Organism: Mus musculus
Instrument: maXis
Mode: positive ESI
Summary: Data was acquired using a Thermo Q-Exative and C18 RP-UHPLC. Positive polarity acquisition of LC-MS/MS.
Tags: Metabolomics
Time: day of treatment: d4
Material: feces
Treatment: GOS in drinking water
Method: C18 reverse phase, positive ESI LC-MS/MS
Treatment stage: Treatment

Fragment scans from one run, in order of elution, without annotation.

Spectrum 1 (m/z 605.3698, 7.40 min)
{"moz": [131.0711, 301.1490, 327.2310, 328.2311, 345.2314, 430.2894, 536.8193, 540.3701, 540.8461, 545.3744, 548.8432, 567.8102, 569.3576, 569.8617, 570.3544, 570.8506, 576.8653, 605.3691],
 "intensity": [23, 14, 10, 11, 12, 10, 13, 12, 13, 13, 11, 9, 77, 47, 23, 12, 12, 100]}

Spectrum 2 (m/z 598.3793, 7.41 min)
{"moz": [117.0902, 301.1386, 301.1697, 313.1951, 321.2457, 390.7975, 545.4998, 562.3715, 562.4760, 562.8719, 563.3723, 563.8808, 564.8677, 569.3756, 569.8730, 595.3752, 596.3729, 598.3774],
 "intensity": [4, 4, 4, 4, 7, 4, 4, 56, 4, 28, 10, 4, 4, 5, 5, 7, 5, 100]}

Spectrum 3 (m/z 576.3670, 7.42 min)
{"moz": [131.0754, 230.0712, 230.1405, 301.1373, 309.2092, 330.2607, 355.8199, 368.4471, 426.1783, 494.5914, 511.8264, 519.3239, 540.3533, 540.7266, 540.8562, 541.2829, 541.3627, 576.3633],
 "intensity": [6, 5, 4, 7, 5, 6, 4, 4, 5, 5, 4, 5, 36, 5, 24, 5, 16, 100]}

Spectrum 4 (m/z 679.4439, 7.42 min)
{"moz": [99.0793, 101.1020, 117.0912, 157.1200, 165.0879, 175.1328, 177.1115, 302.8764, 311.1945, 343.2238, 407.2239, 634.9175, 635.8646, 675.9152, 676.4279, 676.9376, 677.9272, 679.4401],
 "intensity": [4, 3, 6, 3, 3, 3, 3, 3, 3, 3, 3, 3, 3, 2, 3, 2, 2, 100]}

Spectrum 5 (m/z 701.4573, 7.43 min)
{"moz": [174.0858, 175.1376, 188.0986, 212.0887, 241.1162, 243.1206, 265.1211, 455.2697, 611.4277, 612.4165, 612.9092, 613.4211, 635.4165, 641.4259, 698.4457, 698.9219, 699.4553, 701.4539],
 "intensity": [3, 3, 3, 3, 3, 3, 3, 3, 4, 5, 7, 4, 5, 5, 5, 4, 3, 100]}

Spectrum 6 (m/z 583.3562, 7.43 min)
{"moz": [115.0790, 131.0688, 257.1991, 301.1448, 354.3402, 375.2000, 429.8387, 489.8237, 501.4767, 508.4140, 516.7177, 518.3365, 518.8204, 547.3418, 547.8407, 548.3515, 579.7003, 583.3550],
 "intensity": [8, 9, 6, 18, 7, 8, 7, 7, 6, 7, 8, 6, 7, 65, 32, 29, 7, 100]}

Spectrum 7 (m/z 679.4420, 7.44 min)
{"moz": [87.0419, 89.0585, 108.0869, 115.0747, 117.0904, 118.0926, 175.1313, 226.1141, 341.1730, 343.2224, 345.2314, 350.1875, 426.0716, 641.4243, 653.9067, 676.4368, 677.4445, 679.4415],
 "intensity": [2, 2, 3, 4, 4, 3, 3, 2, 2, 5, 2, 2, 3, 3, 2, 4, 3, 100]}

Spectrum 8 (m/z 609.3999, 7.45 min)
{"moz": [117.0902, 191.1081, 202.1220, 285.1666, 293.1544, 328.1938, 329.1632, 463.2524, 473.2086, 521.2905, 570.3539, 577.3621, 579.3314, 597.4041, 606.3652, 606.4039, 606.8669, 607.3643],
 "intensity": [62, 39, 41, 40, 39, 52, 40, 79, 38, 86, 68, 44, 43, 38, 100, 39, 58, 61]}

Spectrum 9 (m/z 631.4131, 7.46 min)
{"moz": [72.8770, 120.1430, 131.0688, 189.0486, 288.9195, 292.9059, 301.1385, 331.1982, 381.8537, 391.1928, 449.2297, 563.2931, 565.3193, 623.3523, 628.3784, 628.8696, 629.3896, 629.8715],
 "intensity": [38, 40, 46, 38, 47, 37, 43, 53, 37, 100, 49, 43, 88, 46, 58, 85, 61, 37]}

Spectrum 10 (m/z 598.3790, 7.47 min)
{"moz": [87.0419, 88.0464, 103.0342, 117.0870, 209.1000, 303.1378, 420.2223, 463.7214, 533.8164, 535.3095, 562.3673, 562.8693, 563.3546, 565.3576, 569.3734, 569.8744, 570.4057, 598.3785],
 "intensity": [2, 1, 1, 2, 1, 2, 1, 1, 1, 1, 3, 3, 2, 2, 4, 2, 1, 100]}

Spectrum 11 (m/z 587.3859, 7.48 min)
{"moz": [82.9460, 117.0913, 131.0688, 205.1082, 301.1427, 307.2310, 317.1034, 343.1920, 360.1681, 361.1858, 419.2339, 477.2679, 478.2587, 484.7992, 533.2881, 535.3087, 584.3463, 585.3607],
 "intensity": [33, 44, 100, 36, 41, 27, 28, 27, 29, 57, 88, 93, 40, 29, 38, 40, 55, 50]}

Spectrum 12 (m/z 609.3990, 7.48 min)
{"moz": [99.0807, 103.0392, 117.0887, 131.0692, 321.2480, 331.2172, 347.1692, 348.1743, 387.2452, 405.2031, 463.2516, 521.3011, 579.3328, 579.3899, 605.8663, 606.3699, 606.8625, 606.9513],
 "intensity": [32, 56, 33, 33, 37, 34, 34, 39, 49, 52, 100, 40, 47, 38, 32, 42, 58, 33]}

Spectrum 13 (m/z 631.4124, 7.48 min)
{"moz": [103.0388, 108.0890, 117.0896, 131.0688, 199.1373, 207.1252, 275.1516, 301.1422, 302.1457, 391.1939, 391.2379, 565.3134, 623.3524, 628.3800, 628.8824, 629.3914, 629.4525, 629.8823],
 "intensity": [43, 44, 63, 55, 46, 68, 41, 52, 40, 64, 40, 63, 45, 100, 81, 45, 41, 46]}

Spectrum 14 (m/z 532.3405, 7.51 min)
{"moz": [131.0678, 171.0801, 183.0752, 201.1004, 223.1201, 269.1340, 301.1378, 328.0465, 351.1930, 356.1616, 374.8437, 386.1977, 418.0673, 496.3301, 496.6674, 496.8323, 497.3346, 532.3381],
 "intensity": [3, 5, 3, 6, 3, 4, 9, 3, 3, 4, 3, 3, 3, 52, 3, 36, 16, 100]}

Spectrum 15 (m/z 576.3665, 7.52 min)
{"moz": [115.0739, 117.0918, 131.0688, 165.0215, 175.1374, 205.0873, 215.1657, 301.1439, 317.1541, 325.2162, 375.1954, 492.2851, 540.8516, 547.3649, 547.8676, 548.3661, 549.3410, 576.3666],
 "intensity": [1, 3, 2, 1, 2, 1, 1, 2, 3, 1, 3, 1, 1, 2, 1, 2, 1, 100]}

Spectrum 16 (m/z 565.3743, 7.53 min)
{"moz": [103.0386, 117.0923, 158.9676, 299.1468, 317.1576, 357.1881, 373.1786, 375.1964, 433.2413, 434.2396, 435.2548, 447.2935, 491.2871, 492.2896, 526.3353, 549.3218, 562.3496, 562.8505],
 "intensity": [64, 36, 28, 36, 20, 19, 18, 53, 100, 28, 20, 23, 78, 33, 27, 24, 18, 22]}

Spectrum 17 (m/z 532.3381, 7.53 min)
{"moz": [87.0438, 99.0793, 117.0881, 125.0736, 175.1357, 201.0918, 223.1228, 274.1434, 332.2434, 411.8348, 467.3027, 488.9398, 496.3304, 496.8294, 497.3332, 497.3983, 497.8362, 532.3400],
 "intensity": [5, 4, 7, 4, 5, 8, 4, 4, 4, 4, 5, 5, 60, 30, 14, 4, 5, 100]}

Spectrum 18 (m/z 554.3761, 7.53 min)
{"moz": [87.0443, 99.0793, 101.0940, 108.0797, 157.1229, 203.1266, 232.1383, 301.1464, 315.2051, 331.1738, 371.2533, 428.8089, 496.3127, 518.3433, 519.3511, 519.8813, 525.3550, 525.8496],
 "intensity": [67, 36, 36, 40, 36, 47, 36, 52, 40, 35, 41, 37, 40, 100, 63, 38, 52, 67]}

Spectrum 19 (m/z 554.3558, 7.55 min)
{"moz": [101.0965, 108.0816, 117.0897, 150.0229, 155.0684, 252.1327, 298.3061, 315.2107, 389.2205, 445.2694, 496.8307, 518.3432, 518.8455, 525.3503, 525.8572, 526.3486, 551.3455, 554.3530],
 "intensity": [3, 3, 6, 3, 3, 3, 3, 3, 3, 4, 3, 5, 3, 9, 4, 3, 4, 100]}

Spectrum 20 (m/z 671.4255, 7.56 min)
{"moz": [104.0820, 131.0692, 132.0880, 181.0792, 189.0813, 376.2107, 415.9922, 487.7754, 612.3941, 631.3856, 635.4155, 635.9164, 636.4225, 636.4882, 636.9212, 668.4077, 669.4333, 671.4250],
 "intensity": [4, 6, 3, 3, 3, 3, 3, 4, 3, 4, 21, 21, 8, 4, 4, 6, 4, 100]}

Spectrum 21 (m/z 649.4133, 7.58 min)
{"moz": [99.0793, 103.0733, 108.0826, 115.0747, 131.0720, 132.0675, 174.0884, 416.0410, 502.3004, 553.8892, 613.4011, 613.4930, 613.9039, 614.4034, 614.9211, 635.4083, 646.3883, 649.4119],
 "intensity": [3, 5, 3, 3, 16, 3, 3, 3, 3, 3, 32, 4, 23, 10, 5, 4, 10, 100]}

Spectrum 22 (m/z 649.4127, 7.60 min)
{"moz": [99.0774, 117.0880, 131.0694, 153.0698, 206.0040, 218.9291, 220.1279, 279.0995, 326.2089, 347.2178, 359.8700, 583.7469, 613.4034, 613.9049, 614.4041, 614.9018, 646.8547, 649.4124],
 "intensity": [4, 4, 8, 3, 3, 3, 3, 3, 3, 3, 3, 3, 40, 18, 10, 4, 3, 100]}

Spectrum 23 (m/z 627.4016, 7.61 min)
{"moz": [101.0760, 103.0765, 189.1098, 240.9294, 288.9210, 415.9884, 461.2649, 528.0127, 533.0311, 556.0717, 591.3871, 591.4958, 591.8932, 592.3873, 598.3948, 624.3759, 625.3866, 627.3988],
 "intensity": [3, 6, 3, 3, 4, 3, 3, 3, 3, 3, 25, 4, 17, 9, 5, 5, 6, 100]}

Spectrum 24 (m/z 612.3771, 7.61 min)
{"moz": [86.0488, 131.0674, 133.0838, 259.1361, 273.1272, 313.1895, 375.1978, 385.2263, 489.8281, 519.3057, 521.2927, 547.8661, 553.3514, 576.3664, 576.8663, 577.3696, 609.8907, 612.3738],
 "intensity": [4, 15, 4, 4, 4, 4, 4, 4, 4, 4, 4, 6, 4, 35, 26, 9, 4, 100]}

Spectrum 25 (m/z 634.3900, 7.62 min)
{"moz": [108.0849, 195.1320, 226.9508, 247.1544, 301.1437, 316.1906, 405.2153, 490.1450, 598.3799, 598.8828, 599.3781, 605.3769, 616.9633, 617.3849, 617.5658, 623.3816, 632.3987, 634.3906],
 "intensity": [7, 8, 8, 7, 9, 6, 6, 7, 57, 22, 17, 11, 6, 8, 7, 7, 11, 100]}

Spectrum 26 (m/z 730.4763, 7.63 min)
{"moz": [97.0634, 108.0870, 117.0891, 158.1284, 324.8818, 371.2342, 415.1617, 452.2604, 457.3010, 463.2121, 487.3192, 510.3044, 601.9755, 641.4290, 641.9295, 726.9436, 727.4413, 730.4756],
 "intensity": [2, 2, 2, 2, 1, 2, 1, 2, 2, 1, 2, 1, 1, 4, 8, 2, 2, 100]}

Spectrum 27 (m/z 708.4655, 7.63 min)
{"moz": [99.0932, 103.0745, 108.0858, 157.1190, 175.1309, 233.1693, 305.0183, 313.2042, 372.1656, 474.8188, 548.8015, 639.3934, 659.4443, 681.4227, 697.4288, 705.4274, 706.4593, 708.4625],
 "intensity": [3, 3, 4, 4, 4, 2, 2, 2, 2, 2, 2, 3, 2, 2, 2, 4, 3, 100]}

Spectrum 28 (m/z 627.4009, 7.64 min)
{"moz": [131.0675, 186.1272, 189.1133, 289.2025, 303.1429, 319.2451, 567.3510, 567.8670, 591.3881, 591.8897, 592.3914, 592.8941, 597.3800, 598.8894, 623.3724, 625.0411, 625.3845, 627.4006],
 "intensity": [3, 4, 3, 4, 3, 3, 3, 3, 26, 19, 16, 4, 3, 5, 4, 4, 8, 100]}

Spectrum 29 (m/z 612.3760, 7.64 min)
{"moz": [131.0701, 230.1165, 271.9196, 301.1421, 341.1841, 376.1917, 454.2665, 455.0380, 487.3192, 525.3320, 548.3406, 576.3653, 576.8661, 576.9611, 577.3676, 577.8599, 607.7300, 612.3777],
 "intensity": [16, 6, 7, 6, 8, 9, 6, 6, 6, 6, 7, 48, 45, 6, 7, 9, 6, 100]}

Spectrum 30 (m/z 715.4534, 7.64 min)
{"moz": [115.0728, 133.0894, 175.1347, 189.1252, 247.0951, 389.2429, 537.2957, 611.2881, 663.9598, 665.8770, 679.4300, 679.9422, 683.4180, 686.8303, 686.9673, 690.3933, 711.4326, 715.4519],
 "intensity": [6, 4, 6, 3, 3, 4, 6, 3, 4, 3, 4, 3, 4, 4, 4, 5, 4, 100]}

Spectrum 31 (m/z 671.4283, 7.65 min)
{"moz": [99.0824, 108.0850, 151.0304, 157.1247, 175.1299, 195.1461, 233.1748, 275.1052, 313.1985, 397.9591, 461.2677, 635.4139, 635.9081, 638.3862, 642.4219, 642.9251, 643.4254, 671.4261],
 "intensity": [1, 2, 2, 2, 3, 1, 2, 1, 2, 1, 1, 3, 2, 1, 5, 4, 1, 100]}

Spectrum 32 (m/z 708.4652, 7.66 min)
{"moz": [78.1084, 87.0434, 93.0726, 101.0941, 115.1004, 131.0729, 133.0855, 175.1327, 233.1799, 313.1983, 330.1924, 635.9053, 653.3839, 670.4286, 670.9372, 697.4241, 704.9434, 708.4645],
 "intensity": [2, 3, 2, 3, 2, 2, 3, 2, 3, 2, 2, 2, 2, 4, 3, 3, 5, 100]}

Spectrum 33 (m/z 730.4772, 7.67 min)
{"moz": [107.0499, 157.1027, 175.1328, 239.1510, 240.2005, 478.7170, 512.2902, 552.5152, 554.8681, 567.3458, 635.3740, 660.3947, 664.4470, 664.9346, 726.9464, 727.4602, 727.9427, 730.4756],
 "intensity": [5, 10, 5, 5, 5, 5, 5, 5, 5, 5, 5, 6, 8, 5, 6, 5, 5, 100]}

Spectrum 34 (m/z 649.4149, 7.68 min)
{"moz": [87.0496, 103.0386, 108.0842, 117.0875, 233.1729, 290.1367, 347.1701, 387.1979, 521.2889, 609.3817, 613.4012, 613.9046, 620.4090, 620.9150, 621.4106, 621.9318, 628.4020, 649.4139],
 "intensity": [2, 1, 2, 3, 1, 2, 3, 1, 1, 1, 2, 2, 4, 4, 1, 2, 2, 100]}

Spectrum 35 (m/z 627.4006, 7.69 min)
{"moz": [105.0438, 117.0880, 303.1424, 361.1827, 419.2256, 420.9503, 565.2656, 591.4246, 591.9014, 593.3600, 598.3992, 598.8964, 599.3959, 599.9042, 624.2889, 624.3817, 624.8839, 627.4009],
 "intensity": [1, 1, 2, 1, 1, 1, 1, 1, 2, 1, 3, 2, 2, 1, 1, 2, 1, 100]}

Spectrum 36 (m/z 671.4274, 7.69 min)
{"moz": [115.0770, 158.0961, 175.1330, 284.8281, 301.1372, 333.1592, 445.3081, 449.2527, 505.0898, 545.1525, 608.9909, 635.9117, 636.4155, 642.4258, 642.9227, 643.4241, 669.4166, 671.4276],
 "intensity": [1, 1, 2, 1, 1, 1, 1, 1, 1, 1, 2, 2, 2, 4, 5, 3, 1, 100]}

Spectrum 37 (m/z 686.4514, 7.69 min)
{"moz": [103.0767, 144.0763, 183.1130, 313.2020, 327.2001, 338.8752, 448.3673, 458.8461, 487.7937, 551.3046, 573.3433, 641.4391, 641.9738, 678.1065, 682.9149, 683.4286, 683.9225, 686.4500],
 "intensity": [4, 3, 3, 3, 3, 3, 3, 3, 3, 3, 3, 3, 3, 3, 3, 3, 5, 100]}

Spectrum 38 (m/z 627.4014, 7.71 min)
{"moz": [99.0806, 103.0403, 117.0884, 175.1344, 303.1407, 303.1801, 356.0492, 361.1808, 419.2281, 477.2682, 535.3079, 591.3828, 598.3987, 598.8936, 599.4022, 624.0345, 624.3708, 627.4019],
 "intensity": [1, 2, 3, 2, 1, 1, 1, 2, 2, 1, 1, 2, 4, 3, 1, 2, 1, 100]}

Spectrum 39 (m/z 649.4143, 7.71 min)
{"moz": [115.0962, 117.0906, 147.0769, 289.1291, 321.2056, 347.1672, 389.2523, 447.2935, 521.2860, 563.3771, 591.7173, 613.8916, 620.4139, 620.9088, 621.4022, 641.7088, 647.3834, 649.4142],
 "intensity": [1, 1, 1, 2, 1, 2, 1, 2, 1, 1, 2, 1, 2, 3, 2, 1, 1, 100]}

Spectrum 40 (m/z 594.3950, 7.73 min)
{"moz": [99.0794, 103.0371, 117.0892, 131.0765, 177.1180, 299.1418, 313.2142, 375.2022, 376.2004, 431.2230, 433.2417, 434.2441, 491.2815, 492.2938, 549.3289, 555.3509, 590.8672, 591.3741],
 "intensity": [34, 100, 42, 23, 25, 26, 25, 60, 28, 32, 96, 48, 100, 24, 51, 31, 33, 26]}

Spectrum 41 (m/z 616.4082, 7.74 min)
{"moz": [103.0367, 115.0717, 117.0925, 147.0644, 255.1556, 313.1956, 339.1971, 343.1803, 361.1792, 362.1835, 419.2250, 420.2233, 477.2692, 535.3087, 536.3108, 593.3414, 613.3702, 613.8659],
 "intensity": [58, 38, 50, 39, 50, 33, 47, 34, 100, 64, 55, 40, 80, 58, 47, 76, 44, 67]}

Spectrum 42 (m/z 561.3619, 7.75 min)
{"moz": [220.9297, 228.9812, 240.9182, 281.1794, 288.1658, 295.2107, 403.2231, 426.8727, 523.0232, 525.3510, 525.8539, 526.3484, 526.8580, 526.9404, 558.3491, 559.0201, 559.3879, 561.3602],
 "intensity": [4, 5, 8, 4, 6, 5, 6, 5, 5, 61, 45, 13, 5, 4, 6, 4, 5, 100]}

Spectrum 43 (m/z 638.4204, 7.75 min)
{"moz": [69.0259, 90.9749, 97.0517, 117.0914, 122.1014, 164.9299, 217.0713, 233.1634, 251.2059, 335.2472, 347.1688, 405.2197, 430.8412, 463.2580, 504.3036, 521.4014, 634.3723, 635.3749],
 "intensity": [91, 58, 75, 93, 65, 68, 100, 61, 97, 71, 94, 92, 90, 61, 61, 60, 62, 71]}

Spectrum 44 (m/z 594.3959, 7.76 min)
{"moz": [81.0766, 103.0376, 115.0735, 117.0897, 175.1329, 301.1802, 313.1910, 317.1567, 375.2015, 433.2405, 469.3119, 491.2818, 525.3517, 525.8482, 532.6701, 549.3242, 561.3600, 561.8615],
 "intensity": [24, 96, 30, 31, 26, 25, 39, 43, 72, 72, 27, 100, 65, 31, 31, 62, 50, 33]}

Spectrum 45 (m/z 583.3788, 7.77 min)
{"moz": [87.0457, 108.0870, 131.0674, 155.0686, 241.9443, 258.0703, 301.1388, 302.1418, 327.1756, 334.6685, 392.8320, 487.1702, 547.3677, 547.8672, 554.3718, 554.8785, 581.3505, 583.3729],
 "intensity": [4, 3, 5, 6, 3, 4, 5, 4, 4, 4, 4, 3, 6, 4, 8, 5, 4, 100]}

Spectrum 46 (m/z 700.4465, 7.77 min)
{"moz": [103.0718, 117.0893, 131.0684, 162.0446, 177.1118, 178.1195, 189.1116, 221.0699, 455.3095, 498.8005, 520.2805, 634.3419, 656.4411, 664.4343, 664.5850, 664.9385, 665.4370, 700.4467],
 "intensity": [4, 5, 13, 4, 4, 4, 6, 5, 4, 4, 4, 4, 4, 27, 5, 16, 17, 100]}

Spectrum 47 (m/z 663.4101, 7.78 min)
{"moz": [103.0422, 117.0920, 131.0736, 143.0020, 165.0982, 449.2404, 476.8093, 514.0778, 552.6691, 576.3931, 598.3812, 627.4001, 627.9037, 628.4011, 628.9092, 634.4059, 646.7034, 663.4127],
 "intensity": [5, 7, 5, 4, 4, 4, 4, 5, 5, 6, 6, 36, 23, 13, 4, 7, 4, 100]}

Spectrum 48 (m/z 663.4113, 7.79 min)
{"moz": [103.0370, 117.0924, 131.0698, 175.1287, 193.1156, 411.1723, 459.2798, 500.7958, 519.3035, 627.4003, 627.8998, 628.3993, 660.5984, 660.7670, 660.9078, 661.3974, 661.7895, 663.4138],
 "intensity": [7, 7, 6, 7, 4, 6, 4, 7, 5, 36, 37, 9, 6, 5, 6, 7, 4, 100]}

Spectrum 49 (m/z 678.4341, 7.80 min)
{"moz": [103.0361, 131.0700, 175.1327, 182.0972, 289.1450, 332.9141, 368.7334, 390.1807, 544.8732, 616.4054, 624.3631, 634.9425, 642.4225, 642.9204, 643.4277, 643.9273, 653.3998, 678.4344],
 "intensity": [4, 6, 4, 4, 6, 4, 5, 4, 4, 4, 8, 4, 31, 20, 12, 6, 6, 100]}

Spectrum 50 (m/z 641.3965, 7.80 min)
{"moz": [107.0889, 133.0907, 216.0969, 223.1261, 343.1513, 405.2065, 521.2856, 535.1628, 576.3810, 586.7264, 605.3840, 605.8879, 605.9550, 606.3902, 612.9162, 637.3824, 638.9054, 641.3973],
 "intensity": [6, 8, 5, 5, 5, 5, 5, 6, 7, 8, 70, 37, 9, 18, 5, 5, 9, 100]}

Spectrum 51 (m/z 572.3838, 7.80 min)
{"moz": [89.9179, 112.8401, 117.0919, 175.1368, 204.9838, 313.2634, 327.2366, 331.2064, 342.8863, 363.0675, 371.2016, 389.2085, 447.2595, 493.2953, 505.2916, 505.3736, 563.3357, 570.3589],
 "intensity": [31, 27, 41, 25, 26, 27, 36, 31, 41, 26, 33, 52, 73, 25, 100, 27, 30, 30]}

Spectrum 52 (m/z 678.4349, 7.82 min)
{"moz": [117.0580, 131.0691, 155.0685, 172.1033, 175.1341, 192.0508, 197.1142, 276.1450, 327.2026, 461.2759, 545.3625, 562.0507, 641.9318, 642.4211, 642.9195, 643.4288, 676.4384, 678.4341],
 "intensity": [3, 5, 3, 4, 3, 4, 4, 3, 6, 4, 4, 4, 3, 20, 13, 8, 6, 100]}

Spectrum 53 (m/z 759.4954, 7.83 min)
{"moz": [81.0683, 87.0438, 108.0870, 117.0918, 175.1310, 328.0427, 371.2397, 614.1471, 670.4567, 670.9578, 677.5518, 699.4465, 755.4620, 756.4672, 757.2678, 757.4423, 757.9736, 759.4954],
 "intensity": [2, 2, 4, 3, 3, 2, 2, 2, 4, 4, 2, 2, 4, 4, 2, 2, 2, 100]}

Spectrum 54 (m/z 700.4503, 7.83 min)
{"moz": [108.0890, 164.9168, 235.1344, 240.9142, 334.1594, 359.2406, 363.2039, 628.8212, 632.3902, 657.7148, 663.3846, 664.4352, 664.9334, 671.4510, 671.9370, 672.0572, 697.4576, 700.4484],
 "intensity": [2, 2, 3, 2, 3, 3, 3, 3, 3, 2, 2, 10, 9, 3, 5, 2, 2, 100]}

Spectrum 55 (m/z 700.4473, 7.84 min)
{"moz": [117.0916, 144.0786, 156.0827, 157.1350, 159.1375, 175.1340, 233.1715, 391.0295, 481.7969, 514.2536, 548.8575, 663.4273, 664.9387, 671.4393, 672.4422, 677.4381, 692.4202, 700.4464],
 "intensity": [3, 2, 2, 2, 2, 3, 2, 2, 2, 2, 2, 2, 2, 4, 2, 2, 2, 100]}

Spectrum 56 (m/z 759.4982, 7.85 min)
{"moz": [87.0438, 92.0169, 97.0673, 117.0927, 118.0970, 133.0871, 161.1223, 175.1355, 451.2472, 567.3417, 639.3480, 660.9053, 669.9461, 670.4621, 689.4082, 755.9578, 756.4521, 759.4945],
 "intensity": [3, 2, 2, 2, 2, 3, 2, 3, 3, 2, 2, 2, 3, 4, 2, 3, 3, 100]}

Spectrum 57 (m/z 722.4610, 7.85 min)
{"moz": [108.0829, 115.0723, 117.0897, 131.0729, 175.1304, 176.1366, 319.1339, 349.1821, 377.1783, 447.2985, 493.2645, 640.8977, 686.4328, 693.4532, 693.9582, 694.4684, 720.5786, 722.4597],
 "intensity": [2, 2, 4, 2, 4, 2, 2, 2, 2, 2, 2, 2, 3, 2, 4, 2, 2, 100]}

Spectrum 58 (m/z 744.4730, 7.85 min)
{"moz": [79.0653, 117.0914, 144.0891, 155.1082, 176.1373, 231.1248, 233.1769, 389.2478, 393.2108, 489.0675, 496.8578, 625.3814, 715.4706, 715.9739, 716.4709, 741.4641, 742.9166, 744.4731],
 "intensity": [3, 6, 3, 3, 3, 3, 4, 3, 3, 3, 3, 3, 7, 6, 5, 3, 4, 100]}

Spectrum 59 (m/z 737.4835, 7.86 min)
{"moz": [99.0774, 115.0748, 117.0905, 157.1201, 158.0859, 175.1314, 215.1512, 216.1437, 233.1701, 465.2553, 495.2638, 672.3718, 680.6810, 733.4374, 733.9508, 734.9538, 735.4744, 737.4827],
 "intensity": [2, 3, 4, 3, 2, 4, 2, 2, 4, 3, 2, 2, 2, 2, 3, 2, 2, 100]}

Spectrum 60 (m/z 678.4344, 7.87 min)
{"moz": [108.0837, 117.0924, 118.0977, 175.1338, 273.2028, 289.1201, 351.2478, 389.2580, 390.2435, 428.8582, 517.1516, 642.4205, 643.4216, 649.4302, 649.9354, 650.4319, 670.9289, 678.4346],
 "intensity": [2, 2, 2, 2, 2, 2, 3, 2, 2, 2, 2, 3, 2, 8, 3, 2, 2, 100]}
